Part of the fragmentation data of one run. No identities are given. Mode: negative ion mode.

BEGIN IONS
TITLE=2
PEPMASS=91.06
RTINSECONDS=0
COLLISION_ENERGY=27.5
90.95 100
70.98 14
59.05 7
88.92 5
END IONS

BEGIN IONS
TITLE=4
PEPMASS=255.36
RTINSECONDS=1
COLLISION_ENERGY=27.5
237.00 100
255.23 96
237.86 13
227.18 5
230.97 5
224.32 4
211.16 3
225.22 3
246.99 3
236.02 3
END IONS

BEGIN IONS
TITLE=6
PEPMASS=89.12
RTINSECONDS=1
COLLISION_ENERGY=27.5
88.94 100
88.08 10
END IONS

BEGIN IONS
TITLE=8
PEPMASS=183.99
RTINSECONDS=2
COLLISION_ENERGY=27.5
139.04 100
164.94 55
89.08 48
140.08 22
113.10 16
125.12 15
165.88 14
123.01 13
95.72 9
108.91 9
END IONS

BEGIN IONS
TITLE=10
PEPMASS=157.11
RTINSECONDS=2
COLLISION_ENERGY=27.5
157.11 100
113.08 6
101.12 3
138.16 2
112.12 2
139.10 2
113.95 2
128.04 2
116.91 1
128.95 1
END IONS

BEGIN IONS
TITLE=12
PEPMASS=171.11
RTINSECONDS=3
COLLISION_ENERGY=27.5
171.07 100
127.04 24
153.02 13
152.02 6
143.07 5
126.02 4
124.98 4
113.88 3
110.97 3
153.98 3
END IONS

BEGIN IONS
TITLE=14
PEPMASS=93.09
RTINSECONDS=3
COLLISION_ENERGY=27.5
92.96 100
END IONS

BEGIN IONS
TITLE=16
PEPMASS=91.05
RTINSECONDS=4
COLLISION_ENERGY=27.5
90.94 100
70.99 6
89.01 3
58.97 3
74.89 1
END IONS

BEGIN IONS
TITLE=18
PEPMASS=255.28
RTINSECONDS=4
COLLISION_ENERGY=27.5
236.91 100
255.21 44
235.91 21
211.13 20
183.13 12
232.45 11
245.97 10
240.12 9
209.11 8
237.89 7
END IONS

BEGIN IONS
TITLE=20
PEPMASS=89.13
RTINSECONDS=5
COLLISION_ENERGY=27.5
88.92 100
71.09 1
END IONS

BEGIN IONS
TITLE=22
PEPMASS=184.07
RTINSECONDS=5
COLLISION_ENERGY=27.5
164.88 100
139.01 99
89.02 64
141.12 38
155.36 25
125.14 20
100.87 14
152.04 14
139.90 13
109.00 10
END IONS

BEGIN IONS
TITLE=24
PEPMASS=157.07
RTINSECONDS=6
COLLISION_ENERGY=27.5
157.02 100
138.97 6
112.95 6
110.94 3
138.11 2
127.73 1
112.06 1
59.13 1
86.02 1
99.08 1
END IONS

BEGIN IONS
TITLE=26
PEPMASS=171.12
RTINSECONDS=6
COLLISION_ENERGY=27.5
171.04 100
153.07 28
127.10 20
154.08 10
126.31 8
124.93 7
160.92 3
108.92 3
151.95 3
101.25 2
END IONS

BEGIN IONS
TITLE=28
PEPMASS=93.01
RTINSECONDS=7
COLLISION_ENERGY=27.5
92.88 100
END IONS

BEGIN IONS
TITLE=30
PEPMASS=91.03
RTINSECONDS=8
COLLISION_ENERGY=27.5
90.99 100
71.00 8
59.01 5
88.97 4
END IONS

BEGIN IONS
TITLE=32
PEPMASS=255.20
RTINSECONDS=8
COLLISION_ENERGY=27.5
236.94 100
255.22 29
237.93 17
245.92 15
210.88 8
235.92 8
220.95 7
210.22 5
191.93 4
244.82 3
END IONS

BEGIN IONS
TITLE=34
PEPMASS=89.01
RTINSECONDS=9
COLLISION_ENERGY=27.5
88.90 100
END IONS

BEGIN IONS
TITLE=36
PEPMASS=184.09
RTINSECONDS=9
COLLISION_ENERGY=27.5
164.88 100
88.99 96
139.15 81
141.01 70
165.85 24
96.98 19
108.86 17
152.68 15
101.07 10
112.95 9
END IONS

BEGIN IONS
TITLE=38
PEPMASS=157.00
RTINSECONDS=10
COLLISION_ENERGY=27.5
157.11 100
139.13 8
113.04 4
101.03 2
137.93 1
125.01 1
97.13 1
58.90 1
END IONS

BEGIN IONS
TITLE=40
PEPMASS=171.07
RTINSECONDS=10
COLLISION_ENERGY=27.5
171.14 100
127.03 28
153.14 22
124.54 5
126.14 5
152.39 4
125.20 2
73.00 2
154.04 2
142.99 1
END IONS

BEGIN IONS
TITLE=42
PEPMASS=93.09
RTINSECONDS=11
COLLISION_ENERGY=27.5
92.92 100
90.99 1
END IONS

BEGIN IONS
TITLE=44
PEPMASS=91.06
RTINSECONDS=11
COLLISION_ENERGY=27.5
90.96 100
70.92 7
59.00 4
88.87 4
END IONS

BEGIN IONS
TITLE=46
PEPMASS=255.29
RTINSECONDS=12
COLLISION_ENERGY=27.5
236.80 100
255.08 47
210.96 20
242.00 11
240.12 9
237.88 7
245.86 7
145.01 4
246.94 4
226.15 3
END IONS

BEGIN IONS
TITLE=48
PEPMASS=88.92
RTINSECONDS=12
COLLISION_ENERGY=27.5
88.96 100
88.10 3
END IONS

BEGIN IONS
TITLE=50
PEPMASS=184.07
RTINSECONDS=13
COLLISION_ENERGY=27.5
139.08 100
89.06 77
164.99 40
167.08 33
166.21 29
141.15 27
97.11 21
124.94 16
106.99 15
155.12 11
END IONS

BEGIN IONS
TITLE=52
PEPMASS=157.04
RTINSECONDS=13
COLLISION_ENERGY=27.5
157.13 100
113.05 10
139.05 7
100.96 5
128.07 4
111.72 2
126.95 2
113.96 2
138.18 2
96.97 1
END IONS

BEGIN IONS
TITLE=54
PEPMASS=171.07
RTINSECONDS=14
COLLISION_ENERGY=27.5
171.05 100
127.07 16
153.10 12
126.28 8
152.28 6
143.15 5
125.33 4
131.80 2
162.14 1
58.00 1
END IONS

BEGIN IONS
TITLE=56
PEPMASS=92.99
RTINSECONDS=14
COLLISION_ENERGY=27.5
92.94 100
END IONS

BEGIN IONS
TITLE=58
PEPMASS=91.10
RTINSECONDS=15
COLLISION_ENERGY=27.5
90.91 100
71.03 5
88.86 4
59.08 4
END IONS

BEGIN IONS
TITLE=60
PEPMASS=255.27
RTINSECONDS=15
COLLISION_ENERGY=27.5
236.93 100
255.30 46
246.23 17
210.94 12
193.10 7
235.99 6
197.13 5
238.76 5
238.07 4
209.93 4
END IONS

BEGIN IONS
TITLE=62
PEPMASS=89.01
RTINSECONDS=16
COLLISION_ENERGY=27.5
88.96 100
88.00 7
END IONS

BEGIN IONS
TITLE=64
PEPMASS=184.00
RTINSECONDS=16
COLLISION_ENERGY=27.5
139.05 100
165.07 71
89.02 40
101.14 22
139.98 14
166.04 13
112.93 12
154.93 10
141.23 8
163.05 7
END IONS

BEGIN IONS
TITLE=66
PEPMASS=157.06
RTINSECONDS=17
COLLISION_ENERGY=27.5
157.03 100
138.83 12
112.94 6
115.10 2
116.85 2
111.03 1
101.01 1
129.11 1
84.89 1
END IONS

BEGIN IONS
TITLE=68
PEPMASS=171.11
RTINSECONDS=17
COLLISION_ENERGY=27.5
171.10 100
127.12 38
153.10 27
125.21 11
86.86 6
126.19 5
154.10 3
81.35 2
112.77 2
141.70 2
END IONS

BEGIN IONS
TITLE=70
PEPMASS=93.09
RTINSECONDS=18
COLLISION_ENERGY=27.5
92.92 100
END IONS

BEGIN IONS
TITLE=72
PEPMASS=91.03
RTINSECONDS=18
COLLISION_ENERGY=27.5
90.84 100
70.93 7
58.98 5
88.94 3
61.09 1
END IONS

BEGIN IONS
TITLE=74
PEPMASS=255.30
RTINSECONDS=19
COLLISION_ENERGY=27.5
236.93 100
255.22 44
236.05 20
238.01 8
211.24 8
210.48 7
226.15 6
180.29 5
234.11 4
212.18 4
END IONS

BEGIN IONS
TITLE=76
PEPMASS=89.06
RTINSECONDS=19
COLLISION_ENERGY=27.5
88.93 100
87.93 8
END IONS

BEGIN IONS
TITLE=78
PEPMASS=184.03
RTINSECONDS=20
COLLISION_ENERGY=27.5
139.04 100
140.01 45
89.13 43
165.02 36
56.91 18
173.98 16
113.06 15
136.96 11
141.06 11
125.06 11
END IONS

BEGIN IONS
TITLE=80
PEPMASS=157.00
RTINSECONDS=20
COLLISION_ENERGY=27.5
157.06 100
113.12 13
139.03 8
137.04 5
111.17 2
140.14 1
97.89 1
83.95 1
137.93 1
101.02 1
END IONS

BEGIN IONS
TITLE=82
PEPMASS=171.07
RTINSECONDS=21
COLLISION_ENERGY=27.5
171.08 100
127.10 29
153.04 26
125.14 8
112.94 7
127.94 6
126.12 5
154.04 4
109.12 2
113.85 2
END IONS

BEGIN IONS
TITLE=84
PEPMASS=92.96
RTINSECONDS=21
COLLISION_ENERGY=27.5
92.90 100
END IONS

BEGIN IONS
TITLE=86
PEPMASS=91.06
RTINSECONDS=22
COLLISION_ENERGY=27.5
90.93 100
71.01 9
59.00 6
88.86 4
END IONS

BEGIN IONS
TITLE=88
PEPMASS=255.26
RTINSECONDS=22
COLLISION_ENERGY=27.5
236.87 100
255.15 43
236.22 15
211.09 14
246.02 12
225.96 9
238.01 5
210.26 4
167.19 4
195.49 3
END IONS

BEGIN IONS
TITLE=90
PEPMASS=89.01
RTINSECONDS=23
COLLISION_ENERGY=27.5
88.87 100
71.04 1
END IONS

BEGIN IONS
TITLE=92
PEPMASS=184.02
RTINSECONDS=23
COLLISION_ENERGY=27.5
139.01 100
89.02 45
165.12 34
124.91 18
166.53 17
141.03 14
124.13 10
59.01 9
151.96 8
101.07 7
END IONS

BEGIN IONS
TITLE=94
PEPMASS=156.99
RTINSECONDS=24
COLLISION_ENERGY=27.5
157.05 100
113.00 8
138.90 3
138.08 2
110.88 1
95.05 1
101.09 1
END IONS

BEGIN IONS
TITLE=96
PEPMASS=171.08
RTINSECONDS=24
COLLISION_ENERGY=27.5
171.13 100
127.11 28
153.03 23
153.95 9
126.28 7
125.06 6
152.06 4
141.05 4
142.88 3
111.28 2
END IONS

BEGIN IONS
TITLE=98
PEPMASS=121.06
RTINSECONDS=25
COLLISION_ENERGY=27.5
120.91 100
77.03 3
92.89 1
END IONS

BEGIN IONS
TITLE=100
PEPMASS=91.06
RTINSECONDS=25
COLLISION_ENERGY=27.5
91.04 100
70.91 8
58.92 6
88.97 5
END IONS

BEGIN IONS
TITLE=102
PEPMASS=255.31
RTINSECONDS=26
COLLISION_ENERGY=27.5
236.71 100
255.34 24
211.07 14
246.56 12
245.87 11
238.06 11
237.42 7
194.14 7
225.99 5
127.02 5
END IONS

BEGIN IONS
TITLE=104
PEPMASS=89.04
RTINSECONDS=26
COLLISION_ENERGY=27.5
88.99 100
59.05 1
END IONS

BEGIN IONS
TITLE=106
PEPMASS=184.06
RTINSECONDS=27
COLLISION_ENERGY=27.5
138.99 100
88.95 68
165.09 67
141.06 23
100.99 19
165.95 16
93.18 8
140.05 8
91.71 8
123.00 7
END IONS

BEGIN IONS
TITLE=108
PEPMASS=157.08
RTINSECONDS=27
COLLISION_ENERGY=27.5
157.09 100
113.10 8
139.07 5
112.04 2
126.94 2
113.94 1
116.18 1
130.14 1
95.11 1
98.99 1
END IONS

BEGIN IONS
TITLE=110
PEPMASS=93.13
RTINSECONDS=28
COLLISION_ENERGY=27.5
92.86 100
END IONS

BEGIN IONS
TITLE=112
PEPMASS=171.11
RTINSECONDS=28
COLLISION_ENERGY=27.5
171.06 100
127.03 23
153.08 19
124.92 12
126.10 6
97.07 2
128.17 2
154.03 2
99.06 1
111.04 1
END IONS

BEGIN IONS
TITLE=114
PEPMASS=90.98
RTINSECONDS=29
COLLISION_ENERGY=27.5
90.91 100
70.99 8
88.82 4
58.94 3
END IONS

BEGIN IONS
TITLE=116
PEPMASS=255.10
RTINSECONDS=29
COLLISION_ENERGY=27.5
236.87 100
255.17 31
236.07 25
210.35 14
211.11 9
234.10 7
237.89 7
188.08 6
244.94 3
197.00 3
END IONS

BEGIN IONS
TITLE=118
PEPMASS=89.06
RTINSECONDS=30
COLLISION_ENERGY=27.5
88.87 100
END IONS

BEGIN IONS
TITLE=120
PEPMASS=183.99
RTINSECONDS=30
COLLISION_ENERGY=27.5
139.09 100
165.07 62
89.07 44
68.89 23
166.19 18
123.00 17
155.18 14
141.18 13
96.93 12
101.14 12
END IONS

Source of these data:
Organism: Rattus norvegicus
Acquired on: Thermo Q Exactive Orbitrap
Material: brain tissue
Method: negative mode, reversed phase C18-PFP
This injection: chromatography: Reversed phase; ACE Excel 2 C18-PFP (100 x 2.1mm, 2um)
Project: Cocaine administration and withdrawal
